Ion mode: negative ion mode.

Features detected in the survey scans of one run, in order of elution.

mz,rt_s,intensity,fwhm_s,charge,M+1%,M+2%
187.851,696,8.7e0,4,-,-,-
101.939,696,2.0e1,9,-,-,-
162.985,696,1.9e1,7,-,-,-
114.938,696,1.7e1,4,-,-,-
301.810,698,5.1e0,4,-,-,-
485.279,698,1.8e1,4,-,-,-
162.981,698,1.7e1,4,-,-,-
505.258,698,1.5e1,4,-,-,-
101.934,698,1.2e1,8,-,-,-
265.153,699,3.1e1,3,-,-,-
173.926,699,8.9e0,3,-,-,-
654.366,699,6.1e0,4,-,-,-
134.895,699,1.7e1,13,-,-,-
127.933,699,1.5e1,5,-,-,-
173.877,700,1.6e1,4,-,-,-
126.930,700,9.1e0,8,-,-,-
136.891,700,7.1e0,4,-,-,-
137.009,701,3.6e1,22,-,-,-
144.923,701,3.1e1,9,-,-,-
118.924,701,7.1e0,5,-,-,-
197.863,701,6.1e0,4,-,-,-
146.939,702,1.5e1,6,-,-,-
272.801,702,1.3e1,4,-,-,-
173.931,702,1.0e1,4,-,-,-
102.950,702,3.1e1,12,-,-,-
200.859,702,1.1e1,6,-,-,-
168.995,702,4.1e0,6,-,-,-
173.873,703,1.4e1,5,-,-,-
705.455,703,1.8e1,5,-,-,-
171.926,704,1.0e1,6,-,-,-
118.932,704,1.5e1,5,-,-,-
233.154,704,6.9e0,4,-,-,-
172.870,705,1.6e1,11,-,-,-
162.985,705,1.6e1,7,-,-,-
101.942,705,1.5e1,3,-,-,-
297.152,705,2.4e1,6,-,-,-
112.983,705,7.4e0,5,-,-,-
146.935,706,1.1e1,3,-,-,-
118.991,706,6.8e0,6,-,-,-
125.930,706,4.0e1,82,-,-,-
143.992,706,7.1e0,5,-,-,-
174.869,708,1.7e1,9,-,-,-
134.985,708,1.4e1,5,-,-,-
103.918,708,1.0e1,6,-,-,-
145.930,708,1.7e1,6,-,-,-
146.940,708,1.4e1,3,-,-,-
706.468,708,1.0e1,4,-,-,-
190.925,708,9.1e0,8,-,-,-
265.150,709,3.3e1,7,-,-,-
136.885,709,3.0e0,4,-,-,-
118.926,710,1.4e1,4,-,-,-
126.932,710,7.8e0,5,-,-,-
128.932,710,6.7e0,14,-,-,-
145.926,711,1.9e1,6,-,-,-
162.986,711,1.5e1,4,-,-,-
143.986,711,4.1e0,4,-,-,-
170.880,712,5.1e0,4,-,-,-
505.256,712,2.5e1,9,-,-,-
705.451,712,1.9e1,12,-,-,-
168.986,712,4.1e0,6,-,-,-
134.895,713,1.4e1,12,-,-,-
677.146,713,3.0e0,4,-,-,-
114.935,713,1.9e1,9,-,-,-
352.858,713,6.8e0,4,-,-,-
713.383,713,5.1e0,3,-,-,-
113.927,714,6.1e0,5,-,-,-
104.926,714,4.1e0,4,-,-,-
160.918,714,5.1e0,5,-,-,-
162.982,715,1.4e1,8,-,-,-
295.232,715,1.0e1,3,-,-,-
129.935,716,6.1e0,3,-,-,-
486.268,716,6.7e0,5,-,-,-
154.943,716,6.0e0,4,-,-,-
217.864,717,9.4e0,4,-,-,-
173.873,717,1.5e1,7,-,-,-
200.860,717,1.3e1,3,-,-,-
118.993,717,9.9e0,8,-,-,-
476.190,717,7.1e0,4,-,-,-
126.935,718,8.2e0,6,-,-,-
102.950,718,2.8e1,13,-,-,-
685.488,718,9.1e0,2,-,-,-
127.936,718,8.1e0,11,-,-,-
681.412,718,6.1e0,4,-,-,-
175.868,718,4.3e0,7,-,-,-
174.871,719,1.7e1,11,-,-,-
183.010,719,1.2e1,4,-,-,-
187.854,719,8.1e0,6,-,-,-
209.915,719,7.1e0,5,-,-,-
114.940,720,2.3e1,4,-,-,-
146.938,720,1.5e1,3,-,-,-
129.934,720,5.1e0,3,-,-,-
485.277,721,2.2e1,6,-,-,-
163.913,721,6.3e0,6,-,-,-
118.992,721,6.1e0,4,-,-,-
101.931,722,1.7e1,2,-,-,-
114.935,722,1.7e1,3,-,-,-
171.925,722,6.1e0,5,-,-,-
216.849,723,1.3e1,4,-,-,-
145.937,723,1.1e1,5,-,-,-
134.991,723,1.0e1,3,-,-,-
